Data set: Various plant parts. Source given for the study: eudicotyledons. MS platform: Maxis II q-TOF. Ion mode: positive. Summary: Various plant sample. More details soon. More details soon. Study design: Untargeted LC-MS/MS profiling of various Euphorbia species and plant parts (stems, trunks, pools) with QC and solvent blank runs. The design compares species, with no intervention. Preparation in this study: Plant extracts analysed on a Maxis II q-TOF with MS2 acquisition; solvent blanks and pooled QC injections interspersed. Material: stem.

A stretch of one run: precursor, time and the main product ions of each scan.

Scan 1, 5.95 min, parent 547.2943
313.1776 100
295.1668 83
314.1806 21
296.1713 16
277.1566 13
267.1747 5
183.1149 4
161.0944 3
97.0642 3
299.1955 3
265.1589 3
133.0628 3
253.1234 3
337.1801 3
133.0904 2
253.1561 2
297.1741 2
278.1556 2
225.1283 2
469.2573 2

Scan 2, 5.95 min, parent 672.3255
595.2911 100
297.1844 82
279.1736 63
105.0337 59
596.2931 32
269.1891 24
419.2203 24
251.1785 22
298.1872 18
315.1937 15
353.2100 14
280.1766 13
357.2049 12
371.2203 12
223.1472 12
339.1935 11
401.2097 9
173.0954 9
493.2570 8
311.1988 8
413.2310 8
173.1313 8

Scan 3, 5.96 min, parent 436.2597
299.2002 100
419.2399 66
359.2188 48
239.1413 45
281.1888 31
317.2102 30
300.2041 25
271.2043 15
420.2431 15
147.1154 14
436.2639 14
257.1540 14
203.1056 11
318.2123 11
360.2221 10
155.0707 9
229.1570 9
161.0955 9
263.1789 9
211.1486 8
175.1132 8
282.1905 8

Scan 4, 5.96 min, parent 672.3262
595.2909 100
297.1843 71
279.1734 56
105.0339 51
596.2927 29
419.2198 22
269.1887 21
251.1783 19
298.1869 16
315.1942 13
280.1763 12
353.2094 12
371.2202 11
357.2043 10
223.1474 9
339.1942 9
401.2095 8
535.2675 8
493.2574 8
343.2249 8
173.0955 7
311.1992 7

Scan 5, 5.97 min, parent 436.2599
299.1995 100
419.2420 59
359.2196 46
317.2105 39
239.1412 36
281.1891 33
300.2023 27
420.2431 17
147.1157 13
257.1537 13
155.0707 13
203.1053 13
271.2047 12
175.1108 12
161.0975 11
360.2251 10
211.1456 10
318.2119 10
240.1463 8
163.1125 8
282.1930 7
197.1301 7

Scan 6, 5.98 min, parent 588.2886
395.1805 100
335.1605 93
396.1852 32
336.1628 18
317.1480 15
313.1786 12
295.1685 10
215.1031 7
318.1493 4
296.1712 4
397.1835 4
173.1337 3
277.1584 3
267.1729 3
353.1633 3
337.1758 2
257.1138 2
465.2226 2
161.0957 2

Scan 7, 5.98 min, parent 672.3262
595.2906 100
297.1843 73
279.1735 56
105.0336 53
596.2926 28
419.2206 23
251.1785 21
269.1885 20
298.1871 17
315.1946 14
280.1766 13
353.2092 12
357.2042 11
371.2199 10
223.1470 10
401.2103 10
173.0955 9
339.1937 9
493.2576 9
311.1983 8
413.2312 8
535.2667 7

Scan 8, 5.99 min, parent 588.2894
395.1809 100
335.1605 94
396.1841 25
336.1613 23
215.1042 12
317.1507 12
295.1677 8
313.1791 6
353.1697 5
318.1539 4
395.2329 4
337.1598 3
397.1944 3
297.1747 3
314.1884 3
465.2203 2
296.1708 2
189.0894 2

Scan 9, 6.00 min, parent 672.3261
595.2914 100
297.1841 73
279.1740 57
105.0338 52
596.2938 29
419.2205 23
269.1890 22
251.1787 20
298.1872 17
315.1951 13
280.1766 12
353.2094 12
371.2198 12
357.2048 10
223.1473 10
401.2104 9
339.1945 9
493.2568 9
173.0953 8
413.2311 8
535.2675 8
343.2257 8

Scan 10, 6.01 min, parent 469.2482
295.1676 100
313.1772 30
296.1712 23
97.0648 16
267.1715 15
277.1575 13
409.2354 7
183.1158 6
265.1573 5
314.1807 4
268.1766 4
469.2549 4
249.1610 4
427.2455 3
239.1048 3
283.1759 3
133.0903 3
159.0777 3
278.1602 2
253.1539 2
237.1364 2

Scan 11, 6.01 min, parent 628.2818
295.1673 100
277.1571 59
124.0392 56
105.0330 53
540.2363 47
418.2004 42
296.1712 30
313.1789 29
297.1822 20
553.2816 18
285.1823 17
267.1706 16
339.1762 16
278.1612 14
488.2420 13
419.2128 13
551.2631 12
314.1804 9
541.2452 9
357.1878 9
436.2105 7
173.0919 7

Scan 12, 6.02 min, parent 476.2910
299.1979 100
399.2518 37
459.2727 28
300.2026 25
175.1107 15
271.2015 15
359.2196 14
400.2564 12
317.2087 9
83.0492 8
460.2669 8
281.1864 7
193.1238 6
203.1061 5
213.0758 5
125.0938 4
253.1926 4
243.1326 4
147.1177 4
157.1003 4
123.0784 3
161.0951 3

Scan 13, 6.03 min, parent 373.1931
313.1781 100
295.1675 48
182.1164 17
314.1824 16
277.1582 12
296.1702 11
189.0882 11
185.0795 10
161.0965 9
267.1766 9
199.1109 7
285.1878 6
159.0817 6
211.1128 5
271.1309 5
355.1877 5
253.1223 5
163.1102 4
173.0965 4
143.0753 4
225.1284 4
147.0778 4

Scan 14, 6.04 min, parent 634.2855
574.2736 100
124.0384 82
281.1871 73
299.1991 40
146.0229 38
575.2808 37
253.1962 29
511.2681 27
422.2322 22
297.1841 22
105.0327 21
300.2035 18
404.2243 18
279.1754 14
271.2098 14
552.2918 12
576.2742 12
106.0280 10
405.2364 10
285.1895 10
225.1579 9
282.1829 9

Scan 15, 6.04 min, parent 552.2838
299.1998 100
281.1883 92
124.0394 80
253.1909 29
271.2039 24
422.2309 17
106.0341 16
225.1632 16
161.1310 16
404.2259 15
373.2320 14
215.1407 13
97.0650 12
253.1647 12
107.0505 12
105.0329 12
211.1110 12
423.2450 11
282.1946 11
145.1008 11
225.1828 10
263.1841 9

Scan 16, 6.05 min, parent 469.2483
295.1682 100
313.1766 36
296.1694 23
277.1578 20
97.0644 18
267.1743 17
283.1761 16
297.1732 7
89.0580 7
177.1162 7
280.1456 6
278.1666 6
213.1240 6
314.1781 6
409.2328 4
133.0831 4
281.1328 4
265.1676 4
211.1236 4
177.0893 4
268.1745 3
427.2424 3

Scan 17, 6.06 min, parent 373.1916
313.1792 100
295.1670 49
182.1155 38
185.0800 22
314.1797 17
189.0896 15
296.1713 14
283.1682 10
267.1732 10
161.0947 9
211.1116 8
183.1206 8
125.0600 8
277.1586 8
155.1092 7
227.1386 7
199.1077 6
159.0792 6
167.0720 6
163.1119 5
225.1302 5
337.1755 5

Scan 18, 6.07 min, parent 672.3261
595.2906 100
297.1844 90
279.1740 66
105.0338 62
596.2930 30
269.1887 27
419.2199 26
251.1782 25
298.1875 20
315.1948 15
280.1770 15
353.2091 14
223.1470 13
371.2206 12
357.2052 12
173.0960 12
339.1948 11
401.2096 10
311.1990 9
493.2581 9
173.1314 9
213.1269 9

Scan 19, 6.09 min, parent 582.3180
295.1677 100
313.1772 37
296.1705 23
277.1584 17
337.1767 17
373.1998 14
443.2413 11
355.1888 9
365.2097 8
314.1784 8
267.1736 7
383.2216 7
105.0316 5
338.1811 4
374.2014 4
225.1252 4
253.1190 4
189.0906 3
183.1193 3
175.1099 3
97.0654 3
444.2472 3

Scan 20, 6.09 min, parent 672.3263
595.2908 100
297.1842 69
279.1737 53
105.0338 50
596.2939 27
269.1897 20
419.2210 20
251.1787 19
298.1880 17
315.1949 12
353.2101 12
280.1770 11
371.2214 11
357.2052 10
223.1469 9
401.2108 9
339.1937 8
493.2571 8
173.0954 8
413.2306 8
213.1269 7
311.1984 7

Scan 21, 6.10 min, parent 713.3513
614.2161 100
124.0408 50
466.1398 47
526.1605 36
674.2404 36
297.1724 33
552.2958 32
281.1862 28
313.1739 26
121.0269 26
269.1868 26
628.2835 25
628.3157 23
279.1736 22
251.1813 22
578.2896 21
615.2261 21
135.0780 20
464.2186 18
343.1060 18
635.2776 17
510.2939 17

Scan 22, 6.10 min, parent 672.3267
595.2907 100
297.1847 82
279.1740 60
105.0338 57
596.2939 30
419.2213 25
269.1889 24
251.1781 22
298.1874 19
315.1943 15
280.1768 15
353.2102 14
357.2064 12
371.2206 12
223.1471 11
401.2092 10
339.1939 10
173.0949 9
493.2575 9
413.2320 8
173.1316 8
535.2687 8

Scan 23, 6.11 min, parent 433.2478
299.1978 100
281.1884 76
300.2028 29
253.1951 28
107.0483 26
119.0853 24
419.2476 22
282.1910 20
193.1594 17
211.1466 14
355.2314 14
271.2138 12
318.2132 12
239.1362 12
159.1170 11
373.2265 11
317.2118 10
125.0602 10
181.0851 10
415.2017 10
219.1397 9
107.0839 9

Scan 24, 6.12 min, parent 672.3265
595.2915 100
297.1844 71
279.1737 51
105.0337 46
596.2942 27
419.2207 22
269.1887 19
251.1786 18
298.1870 15
315.1942 12
280.1761 12
353.2099 11
371.2201 10
357.2055 10
223.1476 9
401.2094 9
339.1936 8
493.2581 8
173.0954 8
311.1992 7
413.2311 7
535.2665 7

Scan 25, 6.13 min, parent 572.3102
299.1998 100
281.1879 63
105.0334 39
537.2839 32
253.1935 26
300.2028 23
271.2038 22
317.2093 20
433.2549 15
373.2359 15
282.1909 14
538.2905 10
391.2483 9
453.2254 8
331.1903 7
107.0504 7
313.2165 7
331.2237 7
225.1628 6
175.1469 6
211.1478 6
272.2079 6

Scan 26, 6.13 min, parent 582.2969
295.1683 100
313.1790 42
277.1582 26
337.1781 23
296.1706 21
443.2445 18
373.2000 14
355.1900 12
267.1713 10
365.2084 8
314.1793 7
278.1598 5
105.0334 5
338.1815 5
97.0643 5
297.1738 5
383.2209 4
444.2485 4
225.1230 4
199.1116 4
183.1178 4
384.2206 3

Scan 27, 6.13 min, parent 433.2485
299.2017 100
281.1919 30
253.1936 22
317.2097 22
119.0868 20
107.0489 14
419.2427 12
271.2066 11
300.2009 11
359.2186 11
373.2322 11
211.1505 11
135.1201 11
135.0799 10
193.1559 10
133.1034 9
415.2027 9
257.1505 8
219.1369 8
97.0667 8
181.0832 7
239.1413 6

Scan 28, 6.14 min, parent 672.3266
595.2914 100
297.1841 63
279.1741 49
105.0339 43
596.2938 26
419.2206 20
269.1889 19
251.1789 17
298.1877 14
315.1942 11
280.1771 10
353.2109 10
371.2204 10
357.2047 9
223.1474 9
339.1943 8
401.2105 8
493.2573 8
535.2683 7
173.0959 7
311.1992 7
413.2312 7

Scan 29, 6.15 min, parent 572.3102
299.1996 100
281.1886 62
105.0333 35
537.2833 30
271.2045 26
253.1950 22
317.2099 19
300.2018 19
433.2564 17
373.2352 12
282.1913 12
538.2855 11
391.2481 8
355.2240 7
225.1615 7
331.2237 7
107.0493 7
453.2252 7
239.1415 7
175.1472 6
272.2053 6
331.1916 5

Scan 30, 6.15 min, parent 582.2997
295.1678 100
313.1787 38
296.1714 23
337.1786 23
277.1557 20
443.2423 18
373.2006 15
267.1723 11
355.1876 10
365.2100 8
314.1837 6
383.2212 6
338.1809 6
444.2474 5
278.1629 5
249.1624 4
105.0321 4
225.1249 4
183.1161 4
199.1097 3
297.1617 3
425.2337 3

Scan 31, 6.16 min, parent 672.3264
595.2914 100
297.1846 73
279.1740 57
105.0339 53
596.2936 27
419.2214 24
251.1785 21
269.1894 21
298.1876 17
315.1943 13
280.1765 12
353.2099 12
371.2208 12
357.2046 11
223.1469 10
339.1949 9
401.2110 9
493.2589 9
173.0957 8
311.1991 8
535.2699 8
173.1312 8

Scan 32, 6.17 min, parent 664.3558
587.3209 100
297.1844 70
279.1733 56
588.3237 38
357.2044 29
83.0501 25
269.1895 19
251.1785 18
339.1942 18
298.1869 15
445.2585 14
367.2259 12
427.2473 12
487.2701 11
280.1760 10
315.1939 10
173.0960 9
311.1996 9
385.2379 9
223.1472 8
589.3249 7
358.2077 7

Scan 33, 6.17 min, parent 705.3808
297.1844 100
627.2580 75
105.0338 74
269.1870 64
279.1721 60
251.1757 39
339.1910 34
315.1935 30
223.1440 26
419.2382 22
270.1947 21
140.0746 21
628.2573 20
401.2078 19
107.0443 17
183.1185 17
280.1696 17
357.2066 17
703.5400 16
585.2556 15
157.0961 15
239.1407 15

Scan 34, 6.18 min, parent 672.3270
595.2917 100
297.1848 66
279.1742 51
105.0339 46
596.2952 26
419.2208 21
251.1788 18
269.1893 18
298.1878 14
353.2102 12
315.1946 11
280.1768 11
371.2216 10
357.2043 9
223.1468 9
339.1944 8
401.2094 8
173.0957 7
493.2564 7
413.2311 7
535.2689 7
343.2250 7

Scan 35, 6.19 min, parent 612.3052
124.0393 100
281.1896 95
299.1998 50
422.2322 40
404.2212 38
253.1945 35
282.1928 20
106.0287 17
552.2957 16
271.2041 15
423.2340 12
482.2869 12
225.1630 11
300.2021 11
405.2246 10
225.1269 10
510.2852 9
125.0424 8
254.1975 8
263.1775 7
197.1313 6
239.1424 6

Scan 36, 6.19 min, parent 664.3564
587.3213 100
297.1839 81
279.1732 70
588.3242 39
357.2041 36
83.0501 34
251.1781 24
269.1888 24
339.1937 22
298.1863 19
280.1756 16
487.2684 14
445.2563 13
367.2247 13
315.1942 13
427.2444 12
311.1992 12
385.2348 11
173.0952 11
223.1472 10
358.2095 9
173.1318 8

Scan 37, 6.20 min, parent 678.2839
105.0328 100
279.1735 46
599.3199 37
297.1839 34
598.2953 27
298.1833 26
280.1787 20
299.1873 19
676.3595 18
106.0366 16
173.1349 16
83.0500 15
300.1928 14
281.1773 11
251.1759 11
269.1910 10
253.1620 9
357.2061 9
600.3200 9
157.1001 8
109.1031 8
675.3412 8

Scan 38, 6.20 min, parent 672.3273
595.2925 100
297.1849 68
279.1739 51
105.0339 48
596.2944 27
419.2209 20
269.1896 18
251.1790 18
298.1867 14
315.1951 11
280.1763 11
353.2102 10
371.2215 10
357.2056 9
401.2098 9
223.1474 9
493.2559 8
339.1943 8
413.2305 7
535.2693 7
173.0953 7
311.1989 7

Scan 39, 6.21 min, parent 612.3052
124.0394 100
281.1898 89
299.1995 47
422.2317 40
404.2220 37
253.1942 35
282.1922 21
106.0289 17
271.2046 15
552.2968 14
225.1628 11
423.2359 10
300.2019 10
225.1275 10
482.2848 10
405.2240 10
510.2835 8
254.1980 7
125.0421 7
239.1426 7
197.1315 6
553.3000 6

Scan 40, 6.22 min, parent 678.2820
105.0340 100
279.1763 39
297.1842 36
280.1730 35
298.1879 31
599.3167 31
598.3029 30
299.1926 26
281.1815 20
269.1883 16
300.1912 15
106.0387 15
676.3529 15
600.3147 14
173.1297 12
357.2113 12
83.0493 12
252.1798 11
617.2686 11
209.1323 11
282.1801 10
421.2233 10

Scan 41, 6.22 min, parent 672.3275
595.2920 100
297.1845 83
105.0341 58
279.1741 57
596.2946 27
419.2212 24
269.1891 22
251.1785 22
298.1877 18
280.1770 13
315.1949 13
353.2102 12
357.2049 11
371.2211 11
223.1474 10
401.2113 10
339.1943 10
493.2574 9
173.0954 8
413.2319 8
311.1991 8
535.2670 8

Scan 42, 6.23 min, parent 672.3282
595.2929 100
297.1850 82
279.1742 60
105.0340 54
596.2949 31
419.2210 24
269.1895 21
251.1790 20
298.1872 17
315.1952 14
280.1775 13
353.2102 13
371.2205 11
357.2060 10
401.2100 10
339.1949 10
223.1475 10
493.2591 9
173.0956 8
311.2000 8
535.2687 8
413.2314 8

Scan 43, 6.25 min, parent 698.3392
124.0387 100
279.1754 73
297.1825 55
420.2146 45
596.3151 32
251.1754 28
638.3308 23
438.2275 20
480.2358 18
280.1778 16
106.0299 16
281.1873 15
402.2031 15
269.1901 13
298.1854 13
421.2201 13
173.1343 13
552.2939 11
639.3384 10
536.3015 10
597.3177 9
481.2382 9

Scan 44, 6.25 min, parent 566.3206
281.1890 100
299.2000 74
489.2833 27
295.1669 27
253.1955 25
341.2062 22
282.1946 16
271.2063 15
300.2006 14
369.2368 12
359.2187 12
225.1624 11
277.1596 9
313.2133 9
225.1268 9
359.2629 8
313.1751 8
429.2625 8
254.1982 7
187.1092 7
342.2117 6
175.1107 6

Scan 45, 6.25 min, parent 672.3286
595.2930 100
297.1849 63
279.1740 45
596.2946 37
105.0341 32
419.2216 19
269.1893 15
251.1783 14
298.1877 12
353.2103 10
280.1768 10
371.2200 9
315.1949 9
357.2051 9
493.2590 8
401.2102 8
535.2675 8
339.1945 7
413.2309 7
223.1475 7
461.2318 6
597.2973 6

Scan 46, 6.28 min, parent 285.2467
138.0914 100
156.1023 61
139.0941 11
157.1014 3
113.1296 3
111.0776 3
155.8699 2
174.1144 2

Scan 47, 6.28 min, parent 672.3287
595.2927 100
297.1853 79
279.1744 53
105.0341 50
596.2949 36
419.2212 22
269.1895 19
251.1784 18
298.1874 15
280.1771 12
315.1951 12
353.2090 11
371.2214 10
401.2108 10
357.2041 10
339.1941 10
223.1478 9
493.2584 9
413.2319 8
343.2260 8
535.2693 8
311.2000 7

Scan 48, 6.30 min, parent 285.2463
138.0914 100
156.1006 78
139.0966 11
157.1040 8
113.1350 5
268.2252 4
174.1113 3
111.0863 2
71.0856 2

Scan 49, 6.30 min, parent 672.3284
595.2922 100
297.1846 62
279.1740 46
105.0339 42
596.2939 27
419.2219 19
269.1890 17
251.1790 15
298.1877 13
371.2210 11
315.1942 11
353.2109 10
280.1763 10
357.2047 9
401.2107 8
223.1465 8
493.2568 8
339.1941 8
413.2324 7
535.2701 6
173.0958 6
311.1995 6

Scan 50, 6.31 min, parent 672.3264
595.2906 100
297.1841 93
279.1735 69
105.0337 62
596.2922 33
419.2204 27
251.1785 26
269.1894 26
298.1870 19
315.1945 16
353.2100 15
280.1761 14
357.2047 13
371.2202 12
339.1942 12
223.1470 12
401.2087 11
173.0952 10
311.1979 10
413.2299 9
173.1316 9
535.2679 9

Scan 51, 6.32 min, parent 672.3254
595.2908 100
297.1842 69
279.1737 54
105.0339 45
596.2926 35
419.2201 21
251.1783 18
269.1891 18
298.1868 15
315.1950 11
280.1760 11
353.2097 11
371.2200 10
401.2098 9
357.2046 9
339.1933 9
223.1469 9
493.2572 9
413.2304 8
535.2690 8
173.0957 7
461.2331 7

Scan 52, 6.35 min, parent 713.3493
713.3515 100
124.0383 55
279.1754 44
146.0220 30
297.1841 28
269.1956 27
339.2010 24
237.1716 20
251.1869 19
223.1072 18
145.0976 17
223.1498 16
369.1718 15
209.1334 15
173.1329 14
263.1371 13
591.2927 13
211.1088 13
222.1085 12
468.2047 12
313.1787 12
311.1683 11

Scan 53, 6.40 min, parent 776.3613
718.3202 100
124.0389 37
279.1744 35
719.3250 27
536.2650 23
413.2315 20
297.1833 20
402.2044 15
251.1746 9
353.2044 7
105.0321 7
280.1752 7
596.2826 7
720.3101 7
106.0290 6
414.2334 6
354.2122 6
420.2142 6
269.1900 5
403.2075 5
339.1874 5
261.1604 5

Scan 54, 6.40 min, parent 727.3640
295.1664 100
105.0341 93
88.0754 67
277.1587 64
593.2711 27
399.1954 22
249.1593 20
313.1796 20
267.1928 19
417.2029 19
267.1659 17
337.1862 17
199.1107 15
239.1404 15
411.2133 13
653.2878 12
471.2436 12
185.1055 11
459.2291 11
341.2141 11
477.2365 11
551.2614 11

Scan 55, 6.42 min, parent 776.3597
718.3203 100
719.3263 41
279.1722 27
124.0389 18
413.2275 16
297.1847 15
536.2679 12
720.3244 9
280.1768 6
251.1748 5
353.2093 5
339.1910 5
537.2634 5
105.0366 4
718.4211 4
402.2073 3
596.2888 3
420.2111 3
414.2285 3
462.2303 3
554.2733 3
173.1334 3

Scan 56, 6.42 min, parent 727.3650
295.1647 100
105.0332 81
88.0765 63
277.1555 55
267.1722 39
653.2944 35
593.2719 26
355.1915 24
429.2258 22
313.1906 21
459.2298 21
313.1733 20
477.2329 18
309.1779 14
417.2062 12
337.1655 12
124.0403 11
151.1115 11
249.1708 11
285.1797 11
183.1118 11
369.2177 10

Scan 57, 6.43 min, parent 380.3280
363.3090 100
195.1211 44
133.0856 27
89.0599 27
364.3122 26
177.1111 14
71.0881 6
85.1018 5
365.3217 5
151.0998 4
196.1257 4
257.2467 4
107.0676 4
169.1961 4
99.1172 4
127.1474 3
177.1372 3
113.1297 2

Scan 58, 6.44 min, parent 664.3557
587.3216 100
297.1835 72
279.1726 54
588.3237 39
83.0500 33
269.1881 20
397.2382 19
251.1785 18
298.1876 18
339.1919 14
357.2058 13
367.2253 12
280.1779 11
315.1935 11
379.2247 9
385.2335 9
223.1503 8
527.3021 8
173.0982 8
445.2546 8
311.1951 7
427.2458 7

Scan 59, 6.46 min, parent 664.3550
587.3217 100
297.1829 80
279.1726 59
588.3228 39
83.0500 27
269.1888 19
397.2355 19
298.1896 17
251.1763 17
315.1949 16
357.2029 16
280.1746 15
339.1942 12
173.0948 11
223.1454 11
367.2260 10
527.2993 9
385.2347 8
427.2478 8
379.2263 8
445.2519 8
439.2480 7

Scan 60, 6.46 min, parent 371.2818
182.1174 100
200.1276 63
155.1055 15
242.1372 15
164.1055 12
313.1773 12
183.1177 10
136.1130 8
201.1294 8
312.2544 7
222.1077 7
243.1379 5
295.1663 4
240.1252 4
354.2565 4
294.2449 3
165.1094 3
137.0958 3
198.1134 2

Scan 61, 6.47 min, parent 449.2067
325.1414 100
431.2037 56
307.1335 51
279.1348 43
343.1531 35
297.1457 32
413.1971 30
326.1447 25
281.1196 23
315.1608 21
185.0940 19
261.1272 16
255.1296 16
432.2088 15
289.1277 15
280.1400 15
395.1809 15
269.1157 14
253.1201 14
283.1260 14
161.0936 13
149.0949 13

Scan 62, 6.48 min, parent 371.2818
182.1165 100
200.1270 89
242.1369 26
155.1065 21
164.1057 14
313.1784 14
136.1108 14
183.1200 12
312.2506 11
201.1312 8
137.0998 8
295.1668 7
137.0940 6
354.2639 5
313.2516 3
121.1010 3
109.0997 3
242.1698 2
355.2617 2
243.1388 2
189.0898 2
277.1596 2

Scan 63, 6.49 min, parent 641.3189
343.1521 100
449.2145 37
413.1974 34
325.1424 33
431.2025 22
344.1568 22
307.1306 20
361.1641 19
297.1449 18
279.1382 14
161.0956 13
253.1208 13
450.2177 12
326.1446 12
432.2136 10
414.1995 10
267.1367 8
259.1332 7
271.1328 7
97.0674 7
254.1222 6
297.1843 6
